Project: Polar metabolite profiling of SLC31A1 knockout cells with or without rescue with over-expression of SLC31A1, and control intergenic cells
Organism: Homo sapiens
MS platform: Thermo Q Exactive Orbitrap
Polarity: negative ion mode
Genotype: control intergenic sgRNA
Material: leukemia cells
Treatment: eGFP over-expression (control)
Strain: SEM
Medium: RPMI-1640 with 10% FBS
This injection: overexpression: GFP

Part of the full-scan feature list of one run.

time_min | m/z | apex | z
13.40 | 225.999 | 3.5e5 | -
13.40 | 360.971 | 3.4e5 | -
13.42 | 261.025 | 3.5e5 | -
13.45 | 105.019 | 2.3e6 | 1
13.45 | 95.980 | 1.5e6 | -
13.45 | 282.993 | 1.1e6 | 1
13.45 | 159.030 | 7.3e5 | -
13.45 | 204.999 | 5.8e5 | -
13.45 | 313.004 | 4.2e5 | -
13.45 | 117.019 | 4.1e5 | -
13.45 | 281.997 | 3.2e5 | -
13.45 | 138.988 | 2.8e5 | -
13.48 | 169.014 | 3.1e5 | -
13.51 | 247.009 | 1.1e6 | 1
13.51 | 213.004 | 4.0e5 | -
13.51 | 428.838 | 2.7e5 | -
13.56 | 288.950 | 3.5e5 | -
13.59 | 96.977 | 9.6e5 | -
13.59 | 201.999 | 7.5e5 | -
13.59 | 153.112 | 5.3e5 | -
13.59 | 145.098 | 4.4e5 | -
13.59 | 161.009 | 4.1e5 | -
13.59 | 301.020 | 3.1e5 | -
13.59 | 303.036 | 2.9e5 | 1
13.61 | 304.031 | 3.7e5 | -
13.61 | 130.014 | 5.6e5 | -
13.64 | 173.009 | 3.9e5 | -
13.67 | 110.024 | 7.7e5 | -
13.67 | 277.020 | 5.7e5 | -
13.67 | 289.020 | 4.8e5 | 1
13.67 | 373.042 | 2.7e5 | -
13.69 | 216.051 | 8.1e5 | -
13.69 | 364.026 | 6.7e5 | 1
13.71 | 663.115 | 3.7e5 | 1
13.71 | 343.048 | 2.8e5 | 1
13.72 | 502.014 | 1.6e6 | 1
13.72 | 424.036 | 1.5e6 | 1
13.72 | 159.527 | 4.8e5 | -
13.72 | 501.018 | 4.3e5 | -
13.72 | 423.040 | 4.2e5 | -
13.72 | 215.997 | 4.1e5 | -
13.72 | 328.048 | 3.9e5 | -
13.72 | 367.032 | 3.6e5 | -
13.72 | 417.993 | 2.8e5 | -
13.72 | 172.061 | 2.7e5 | -
13.74 | 284.041 | 4.5e5 | 1
13.75 | 342.044 | 2.2e6 | -
13.75 | 386.008 | 3.4e5 | -
13.75 | 320.078 | 2.6e5 | -
13.78 | 96.977 | 1.1e6 | -
13.78 | 287.004 | 4.2e5 | -
13.80 | 76.970 | 2.6e6 | -
13.80 | 145.014 | 5.2e5 | -
13.80 | 89.024 | 3.9e5 | -
13.83 | 165.019 | 3.2e5 | -
13.88 | 139.975 | 3.8e5 | -
13.91 | 255.233 | 9.3e5 | -
13.91 | 259.009 | 7.3e5 | 1
13.91 | 294.179 | 2.8e5 | -
13.99 | 96.977 | 1.1e6 | -
14.07 | 174.955 | 2.9e5 | -
14.10 | 105.019 | 1.7e6 | -
14.10 | 232.924 | 7.6e5 | -
14.10 | 208.934 | 3.0e5 | -
14.10 | 178.060 | 2.8e5 | -
14.10 | 156.078 | 2.7e5 | -
14.12 | 313.931 | 7.0e5 | -
14.13 | 183.112 | 2.5e6 | -
14.13 | 131.082 | 2.4e6 | 1
14.13 | 154.947 | 1.2e6 | -
14.13 | 195.086 | 9.0e5 | 1
14.13 | 369.198 | 6.8e5 | 1
14.13 | 138.093 | 3.5e5 | -
14.13 | 235.079 | 3.0e5 | -
14.15 | 237.124 | 5.4e5 | 1
14.15 | 173.957 | 4.5e5 | -
14.18 | 235.953 | 6.3e5 | -
14.21 | 117.929 | 5.9e5 | -
14.23 | 96.977 | 1.0e6 | -
14.23 | 112.004 | 4.6e5 | -
14.26 | 135.030 | 2.0e6 | -
14.26 | 105.019 | 1.6e6 | -
14.26 | 138.020 | 1.6e6 | -
14.32 | 95.980 | 1.7e6 | -
14.32 | 245.971 | 2.6e5 | -
14.34 | 259.009 | 3.8e5 | 1
14.37 | 192.911 | 1.7e6 | -
14.50 | 347.026 | 1.6e6 | -
14.64 | 96.977 | 9.5e5 | -
14.64 | 213.999 | 3.8e5 | -
14.67 | 196.976 | 3.6e5 | -
14.67 | 442.932 | 3.0e5 | -
14.69 | 105.019 | 1.4e6 | -
14.72 | 494.891 | 5.8e5 | -
14.78 | 350.861 | 3.0e6 | -
14.78 | 274.881 | 1.7e6 | -
14.78 | 196.903 | 1.5e6 | -
14.78 | 258.921 | 4.9e5 | -
14.78 | 352.857 | 4.2e5 | -
14.78 | 216.854 | 3.0e5 | -
14.83 | 95.980 | 1.5e6 | -
14.83 | 96.977 | 1.0e6 | -
14.86 | 270.889 | 9.9e5 | -
14.86 | 397.964 | 6.7e5 | -
14.89 | 149.009 | 8.6e5 | -
14.89 | 275.880 | 2.6e5 | 1
14.91 | 112.937 | 4.7e5 | -
14.94 | 105.019 | 1.5e6 | -
15.02 | 138.988 | 2.8e5 | -
15.05 | 95.980 | 1.6e6 | -
15.05 | 274.888 | 2.6e5 | -
15.08 | 351.860 | 8.3e5 | -
15.16 | 105.019 | 1.4e6 | -
15.21 | 428.838 | 5.0e5 | 1
15.29 | 96.977 | 9.1e5 | -
15.32 | 381.988 | 1.4e6 | 1
15.35 | 105.019 | 1.4e6 | -
15.38 | 94.993 | 3.4e5 | -
15.46 | 135.945 | 3.9e5 | -
15.48 | 105.019 | 1.4e6 | -
15.48 | 238.892 | 1.2e6 | -
15.48 | 137.036 | 3.9e5 | -
15.48 | 94.993 | 3.1e5 | -
15.51 | 95.980 | 1.4e6 | -
15.51 | 96.977 | 9.8e5 | -
15.59 | 378.988 | 3.0e5 | -
15.65 | 95.980 | 1.5e6 | -
15.65 | 105.019 | 1.3e6 | -
15.65 | 510.886 | 3.9e5 | 1
15.65 | 413.958 | 2.9e5 | 1
15.65 | 322.980 | 2.7e5 | -
15.73 | 406.903 | 3.9e5 | -
15.81 | 95.980 | 1.5e6 | -
15.81 | 328.925 | 3.1e5 | -
15.87 | 444.948 | 8.9e5 | 1
15.89 | 96.977 | 9.8e5 | -
15.92 | 278.999 | 4.8e5 | 1
15.98 | 94.993 | 3.3e5 | -
16.08 | 198.004 | 4.9e5 | -
16.11 | 96.977 | 9.2e5 | -
16.11 | 351.003 | 4.0e5 | -
16.14 | 76.970 | 2.4e6 | -
16.14 | 80.965 | 9.0e5 | -
16.17 | 214.983 | 9.8e5 | 1
16.28 | 94.993 | 3.7e5 | -
16.28 | 138.988 | 2.6e5 | -
16.30 | 105.019 | 1.1e6 | -
16.30 | 96.977 | 1.0e6 | -
16.38 | 105.019 | 9.7e5 | -
16.41 | 95.980 | 1.5e6 | -
16.41 | 135.030 | 1.2e6 | -
16.41 | 96.977 | 1.0e6 | -
16.41 | 166.054 | 4.0e5 | -
16.49 | 94.993 | 3.6e5 | -
16.58 | 105.019 | 1.2e6 | -
16.68 | 94.984 | 2.6e5 | -
16.82 | 76.970 | 2.2e6 | -
16.82 | 100.986 | 7.0e5 | -
16.93 | 95.980 | 1.5e6 | -
17.01 | 261.966 | 5.5e5 | -
17.07 | 100.986 | 8.3e5 | -
17.09 | 105.019 | 1.1e6 | -
17.12 | 235.953 | 3.5e5 | -
17.15 | 116.928 | 3.4e6 | -
17.15 | 76.970 | 2.1e6 | -
17.18 | 105.019 | 1.0e6 | -
17.19 | 313.931 | 4.4e5 | -
17.26 | 362.993 | 9.1e5 | -
17.28 | 95.980 | 1.5e6 | -
17.31 | 116.928 | 3.1e6 | -
17.37 | 80.965 | 8.3e5 | -
17.37 | 94.993 | 3.7e5 | -
17.37 | 105.989 | 3.3e5 | -
17.37 | 172.970 | 3.0e5 | -
17.42 | 162.960 | 1.1e6 | -
17.45 | 146.966 | 1.9e6 | -
17.45 | 95.980 | 1.3e6 | -
17.45 | 105.019 | 1.1e6 | -
17.48 | 80.012 | 9.6e5 | -
17.56 | 101.981 | 5.5e5 | -
17.64 | 372.957 | 1.1e6 | -
17.64 | 266.929 | 3.2e5 | -
17.66 | 416.947 | 1.5e6 | 1
17.66 | 321.959 | 2.6e5 | -
17.68 | 232.924 | 1.0e6 | -
17.68 | 439.932 | 3.4e5 | -
17.69 | 280.948 | 8.4e5 | 2
17.69 | 257.981 | 3.5e5 | -
17.69 | 150.962 | 3.2e5 | -
17.69 | 292.892 | 2.6e5 | -
17.72 | 228.916 | 5.3e5 | -
17.72 | 288.887 | 3.4e5 | -
17.72 | 313.934 | 3.3e5 | -
17.72 | 646.788 | 3.1e5 | -
17.72 | 180.971 | 3.1e5 | -
17.72 | 185.976 | 2.7e5 | -
17.74 | 172.958 | 3.3e6 | -
17.74 | 188.956 | 1.2e6 | -
17.74 | 259.984 | 8.8e5 | -
17.74 | 392.855 | 7.8e5 | -
